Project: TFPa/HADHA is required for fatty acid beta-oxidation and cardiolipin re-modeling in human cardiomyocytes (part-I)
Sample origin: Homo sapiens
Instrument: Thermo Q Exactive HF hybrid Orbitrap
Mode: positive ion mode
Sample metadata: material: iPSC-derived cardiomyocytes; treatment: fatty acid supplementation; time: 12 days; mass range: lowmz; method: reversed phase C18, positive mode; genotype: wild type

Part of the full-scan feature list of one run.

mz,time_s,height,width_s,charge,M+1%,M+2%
374.735,684,1.3e5,6,-,-,-
206.894,685,2.4e5,22,-,-,-
223.884,685,1.4e5,7,-,-,-
279.174,685,3.5e5,5,-,-,-
214.030,685,2.8e5,6,-,-,-
198.862,685,1.8e5,12,-,-,-
314.779,685,1.7e5,12,-,-,-
351.989,685,1.4e5,5,-,-,-
264.852,685,1.3e5,4,-,-,-
149.016,686,3.2e5,18,-,-,-
436.326,686,1.4e5,16,-,-,-
130.153,686,3.1e5,9,-,-,-
214.109,686,2.7e5,17,-,-,-
196.159,686,1.7e5,17,-,-,-
184.144,686,1.3e5,10,-,-,-
198.177,687,2.3e5,4,-,-,-
450.358,687,1.8e5,20,-,-,-
914.852,687,1.6e5,3,-,-,-
964.837,687,2.6e5,2,-,-,-
990.940,687,2.1e5,4,-,-,-
913.810,687,2.1e5,4,-,-,-
131.156,688,1.9e5,8,-,-,-
939.825,688,1.8e5,4,-,-,-
887.795,688,1.4e5,4,-,-,-
935.875,688,1.4e5,3,-,-,-
919.807,688,1.3e5,5,-,-,-
214.101,688,8.3e5,3,-,-,-
214.952,688,1.6e5,8,-,-,-
138.907,688,1.3e5,6,-,-,-
911.804,689,9.4e5,5,1,55,-
958.880,689,8.4e5,5,1,72,37
885.788,689,7.8e5,4,1,58,-
937.820,689,7.0e5,5,1,59,-
130.162,689,5.3e5,3,-,-,-
963.835,689,3.4e5,5,-,-,-
976.925,689,3.3e5,4,1,82,-
1002.941,689,2.9e5,4,1,55,-
964.924,689,1.8e5,3,1,68,-
282.168,689,1.6e5,3,-,-,-
492.405,689,1.5e6,95,-,-,-
283.274,689,4.8e5,53,-,-,-
950.911,689,3.2e5,3,1,95,-
303.147,689,3.0e5,18,-,-,-
130.165,689,2.8e5,4,-,-,-
750.558,689,2.0e5,4,1,75,-
465.377,689,1.7e5,3,-,-,-
226.217,689,1.6e5,7,-,-,-
274.274,689,1.4e5,2,-,-,-
991.944,689,1.4e5,4,-,-,-
265.144,690,4.0e5,51,-,-,-
984.894,690,3.8e5,4,1,71,17
342.168,690,1.7e5,14,-,-,-
989.849,690,1.3e5,4,1,52,-
213.230,690,2.8e5,5,-,-,-
214.955,690,2.7e5,3,-,-,-
186.054,690,1.8e5,7,-,-,-
318.118,690,1.5e5,2,-,-,-
277.881,690,1.4e5,3,-,-,-
158.964,691,1.3e5,4,-,-,-
187.126,691,1.3e5,5,-,-,-
217.969,691,1.6e5,7,-,-,-
142.004,692,2.9e5,5,-,-,-
862.821,692,1.4e5,4,1,54,-
239.149,692,1.4e5,3,-,-,-
279.141,692,4.5e5,186,-,-,-
663.454,692,2.1e5,5,-,-,-
279.136,692,1.6e5,4,-,-,-
214.030,693,4.0e5,3,-,-,-
419.315,693,2.2e5,25,-,-,-
210.315,693,1.5e5,4,-,-,-
130.165,693,2.3e5,2,-,-,-
214.112,693,1.8e5,6,-,-,-
214.146,693,5.2e5,2,-,-,-
214.074,694,5.0e5,20,-,-,-
160.023,694,4.8e5,19,-,-,-
131.086,695,3.9e5,5,-,-,-
360.829,696,1.0e6,4,-,-,-
725.624,696,9.3e5,5,-,-,-
751.707,696,8.7e5,6,-,-,-
367.403,696,7.3e5,3,-,-,-
780.758,696,6.9e5,5,-,-,-
179.179,696,6.1e5,4,-,-,-
125.735,696,2.1e5,5,-,-,-
205.195,696,1.5e6,4,-,-,-
181.422,696,1.5e6,4,-,-,-
233.226,696,1.4e6,5,-,-,-
313.289,696,1.4e6,4,-,-,-
273.258,696,1.4e6,4,1,14,-
301.289,696,1.3e6,2,-,-,-
215.179,696,1.3e6,5,-,-,-
247.242,696,1.2e6,4,-,-,-
133.101,696,1.0e6,5,-,-,-
378.180,696,1.0e6,5,-,-,-
181.427,696,9.5e5,4,-,-,-
865.841,696,9.5e5,5,-,-,-
201.164,696,9.3e5,5,-,-,-
745.626,696,8.6e5,6,1,68,-
299.273,696,8.5e5,4,-,-,-
245.226,696,8.0e5,3,-,-,-
271.242,696,7.7e5,4,-,-,-
163.148,696,7.5e5,4,-,-,-
447.347,696,7.4e5,2,-,-,-
193.195,696,6.9e5,5,-,-,-
260.245,696,6.4e5,4,-,-,-
367.336,696,5.6e5,2,-,-,-
371.303,696,4.7e5,3,-,-,-
241.195,696,4.1e5,6,-,-,-
231.211,696,3.5e5,4,-,-,-
145.101,696,3.0e5,5,-,-,-
159.117,696,2.7e5,5,-,-,-
207.211,696,2.2e5,5,-,-,-
191.179,696,2.2e5,4,-,-,-
177.164,696,2.1e5,5,-,-,-
235.242,696,2.1e5,3,-,-,-
125.738,696,1.5e5,3,-,-,-
304.212,696,1.1e6,4,-,-,-
794.775,696,9.8e5,6,1,68,-
378.172,696,6.8e5,6,-,-,-
752.723,696,5.8e5,3,-,-,-
165.164,696,2.9e5,5,-,-,-
121.101,696,2.9e5,3,-,-,-
205.080,696,2.4e5,4,-,-,-
128.062,696,2.4e5,5,-,-,-
367.409,697,7.5e5,2,-,-,-
808.790,697,6.5e5,6,1,81,-
737.695,697,5.3e5,4,-,-,-
261.258,697,4.3e5,5,-,-,-
204.183,697,4.1e5,4,-,-,-
123.117,697,4.0e5,4,-,-,-
187.148,697,3.7e5,3,-,-,-
864.838,698,1.5e6,5,-,-,-
732.662,698,6.0e5,6,-,-,-
565.555,698,4.6e5,3,-,-,-
838.821,699,8.0e5,4,-,-,-
591.570,699,2.8e5,2,-,-,-
890.852,699,3.7e5,5,-,-,-
210.312,699,1.8e5,3,-,-,-
217.970,700,1.6e5,5,-,-,-
214.146,701,4.8e5,2,-,-,-
214.953,701,2.2e5,4,-,-,-
213.232,701,2.0e5,4,-,-,-
279.145,701,4.3e5,6,-,-,-
279.136,701,1.9e5,3,-,-,-
195.186,701,1.5e5,4,-,-,-
164.921,701,1.3e5,6,-,-,-
130.161,702,7.7e5,4,-,-,-
350.254,702,1.9e5,4,-,-,-
152.047,702,1.5e5,3,-,-,-
226.217,702,1.5e5,5,-,-,-
216.923,702,5.2e5,16,-,-,-
124.087,702,3.2e5,21,-,-,-
537.395,702,2.1e5,14,-,-,-
324.217,703,1.0e6,28,1,21,-
317.115,703,4.9e5,20,-,-,-
208.891,703,1.9e5,3,-,-,-
198.862,703,1.9e5,28,-,-,-
383.367,704,3.7e5,4,-,-,-
206.894,704,2.4e5,9,-,-,-
738.712,704,2.0e5,3,-,-,-
190.050,704,1.8e5,6,-,-,-
196.159,704,1.7e5,6,-,-,-
214.105,704,3.9e5,10,-,-,-
226.951,704,3.8e5,10,-,-,-
149.016,704,3.0e5,10,-,-,-
130.153,704,2.8e5,4,-,-,-
283.840,704,1.5e5,3,-,-,-
197.168,705,1.4e5,24,-,-,-
415.272,706,1.5e5,5,-,-,-
214.102,706,1.1e6,15,-,-,-
214.031,706,2.1e5,12,-,-,-
965.850,707,2.5e5,3,1,59,-
314.779,707,1.7e5,6,-,-,-
196.145,707,1.3e5,12,-,-,-
960.895,707,6.6e5,5,1,76,34
934.879,707,5.4e5,5,1,75,25
986.911,707,5.3e5,4,1,73,24
978.943,707,4.5e5,3,-,-,-
166.098,707,2.0e5,5,-,-,-
991.866,707,1.8e5,2,-,-,-
913.820,708,8.5e5,4,1,69,21
1012.924,708,1.7e5,4,-,-,-
939.834,708,1.6e5,4,-,-,-
218.920,709,2.0e5,10,-,-,-
992.957,709,3.1e5,3,-,-,-
979.944,709,2.8e5,3,-,-,-
579.293,709,4.4e5,12,-,-,-
303.147,709,3.1e5,17,-,-,-
750.558,709,2.5e5,4,-,-,-
436.342,709,2.5e5,18,-,-,-
691.418,709,2.0e5,6,-,-,-
201.058,709,1.5e5,8,-,-,-
149.020,710,6.0e5,5,-,-,-
429.240,710,1.7e5,3,-,-,-
374.735,710,1.6e5,3,-,-,-
196.865,710,1.7e5,5,-,-,-
274.274,710,1.3e5,20,-,-,-
213.162,711,3.3e5,2,-,-,-
214.070,711,2.3e5,4,-,-,-
304.210,711,1.3e5,6,-,-,-
229.109,711,1.3e5,5,-,-,-
